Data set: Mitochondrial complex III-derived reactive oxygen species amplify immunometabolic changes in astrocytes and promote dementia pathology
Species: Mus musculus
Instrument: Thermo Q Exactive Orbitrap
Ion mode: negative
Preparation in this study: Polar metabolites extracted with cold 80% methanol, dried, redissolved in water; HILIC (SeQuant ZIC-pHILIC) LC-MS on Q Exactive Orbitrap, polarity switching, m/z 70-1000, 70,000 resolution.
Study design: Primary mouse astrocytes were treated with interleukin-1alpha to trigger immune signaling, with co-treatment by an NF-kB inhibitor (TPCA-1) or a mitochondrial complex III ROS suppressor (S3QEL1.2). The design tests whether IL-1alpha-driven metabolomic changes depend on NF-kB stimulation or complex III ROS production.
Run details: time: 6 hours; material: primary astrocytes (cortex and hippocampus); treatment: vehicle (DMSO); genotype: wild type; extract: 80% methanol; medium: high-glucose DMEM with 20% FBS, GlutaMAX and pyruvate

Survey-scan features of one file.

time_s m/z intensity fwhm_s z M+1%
1011 294.831 3.2e4 34 - -
1013 342.044 2.7e5 17 1 16
1013 440.021 1.0e5 14 - -
1013 424.035 8.1e4 15 - -
1013 161.035 3.7e4 191 - -
1014 316.889 7.1e4 60 - -
1014 402.052 6.8e4 14 - -
1014 462.004 4.5e4 14 - -
1015 425.040 4.0e4 52 - -
1017 196.903 2.5e5 68 - -
1018 216.853 1.0e5 46 - -
1018 408.889 9.5e4 71 - -
1018 229.954 7.9e4 22 - -
1018 414.851 3.8e4 65 - -
1018 231.949 3.2e4 25 - -
1019 192.911 2.9e5 84 - -
1019 204.938 5.2e4 18 - -
1019 194.896 4.4e4 59 - -
1020 117.929 3.5e5 93 1 8
1020 202.943 1.1e5 22 - -
1020 121.031 7.7e4 261 - -
1020 278.934 3.4e4 68 - -
1022 118.927 9.0e4 95 - -
1022 156.912 7.9e4 10 - -
1022 143.915 4.3e4 69 - -
1022 197.895 3.9e4 66 - -
1024 114.934 1.7e5 93 - -
1024 180.017 4.3e4 177 - -
1024 258.926 3.1e4 102 - -
1026 194.915 4.6e4 61 - -
1027 181.947 3.0e4 167 - -
1030 274.880 8.8e4 60 - -
1030 407.901 6.2e4 69 - -
1030 194.897 4.2e4 38 - -
1030 239.981 3.6e4 75 - -
1031 350.860 1.2e5 60 1 28
1031 380.921 4.9e4 66 - -
1031 240.979 4.6e4 78 - -
1031 330.922 3.2e4 60 - -
1032 402.974 4.5e4 65 - -
1033 202.026 3.6e5 272 - -
1035 432.861 3.3e4 69 - -
1036 260.963 2.2e5 71 - -
1036 127.001 8.8e4 166 - -
1036 320.984 7.0e4 66 - -
1036 284.030 5.8e4 65 - -
1036 135.031 3.7e4 22 - -
1036 186.933 3.1e4 56 - -
1037 394.906 4.2e4 70 - -
1039 522.103 5.7e4 14 - -
1039 256.950 3.4e4 75 - -
1040 137.003 1.8e5 168 - -
1040 250.947 8.8e4 98 - -
1040 203.029 6.8e4 268 - -
1040 285.026 5.2e4 66 - -
1043 100.985 3.6e4 223 - -
1044 298.919 8.7e4 70 - -
1045 328.925 2.4e5 66 - -
1045 343.037 7.5e4 69 - -
1045 299.002 4.2e4 81 - -
1045 207.009 3.4e4 152 - -
1047 447.034 4.2e4 37 - -
1047 336.898 3.4e4 71 - -
1047 364.960 3.3e4 44 - -
1048 112.937 2.4e5 14 - -
1048 272.894 6.9e4 69 - -
1048 194.898 3.5e4 12 - -
1049 236.992 1.1e5 98 - -
1049 223.020 9.4e4 65 - -
1049 292.958 7.2e4 68 - -
1049 261.963 3.6e4 85 - -
1051 283.028 3.6e5 68 - -
1051 282.957 9.6e4 59 - -
1051 184.938 7.3e4 42 - -
1051 214.981 7.2e4 107 - -
1051 430.873 5.2e4 62 - -
1051 312.903 4.7e4 103 - -
1051 424.969 4.3e4 57 - -
1051 262.960 3.6e4 65 - -
1051 196.976 3.5e4 9 - -
1052 365.031 1.2e5 56 - -
1052 358.940 5.1e4 73 - -
1052 388.891 3.7e4 43 - -
